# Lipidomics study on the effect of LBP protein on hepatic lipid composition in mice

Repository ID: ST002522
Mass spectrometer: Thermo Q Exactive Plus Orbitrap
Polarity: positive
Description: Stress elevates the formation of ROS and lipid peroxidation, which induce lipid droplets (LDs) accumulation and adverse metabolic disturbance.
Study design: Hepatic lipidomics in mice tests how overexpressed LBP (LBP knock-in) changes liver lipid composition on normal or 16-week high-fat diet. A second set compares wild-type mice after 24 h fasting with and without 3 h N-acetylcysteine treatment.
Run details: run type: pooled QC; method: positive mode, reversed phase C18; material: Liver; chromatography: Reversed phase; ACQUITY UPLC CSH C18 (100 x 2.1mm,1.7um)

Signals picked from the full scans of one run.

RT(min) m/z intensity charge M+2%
15.69 996.8033 1.0e7 1 22
15.69 973.7300 8.5e6 1 24
15.69 871.6833 3.3e6 1 -
15.69 882.7500 1.6e6 1 -
15.69 989.7041 1.4e6 - -
15.69 999.7461 1.3e6 - -
15.69 1052.8695 8.4e5 1 -
15.69 1038.8517 7.9e5 - -
15.69 1421.9502 4.8e5 - -
15.71 847.6819 6.1e6 1 23
15.71 864.7684 4.5e6 1 -
15.71 1447.9653 3.0e6 1 -
15.71 944.8283 1.8e6 1 -
15.71 828.7115 1.7e6 1 -
15.71 1018.7922 8.8e5 - -
15.71 1399.9715 7.3e5 1 -
15.71 242.1899 6.5e5 - -
15.71 911.7122 6.0e5 - -
15.71 242.4409 4.8e5 - -
15.71 931.8123 4.6e5 - -
15.71 859.6803 4.0e5 - -
15.71 610.5438 3.6e5 - -
15.72 854.7264 4.8e6 1 -
15.72 960.8622 3.0e6 1 -
15.72 860.7363 2.3e6 1 -
15.72 974.8778 2.2e6 1 -
15.72 1416.9954 1.9e6 1 47
15.72 873.7605 1.1e6 - -
15.72 863.6555 7.6e5 1 -
15.72 591.5007 5.6e5 - -
15.72 578.5249 5.4e5 - -
15.72 884.7765 5.3e5 - -
15.72 267.1967 5.1e5 - -
15.75 916.7998 9.8e6 1 84
15.75 573.4902 4.7e6 1 -
15.75 1425.9849 3.8e6 1 47
15.75 752.6795 2.8e6 1 -
15.75 913.6715 1.3e6 - -
15.75 547.4743 1.1e6 - -
15.75 937.8113 5.8e5 - -
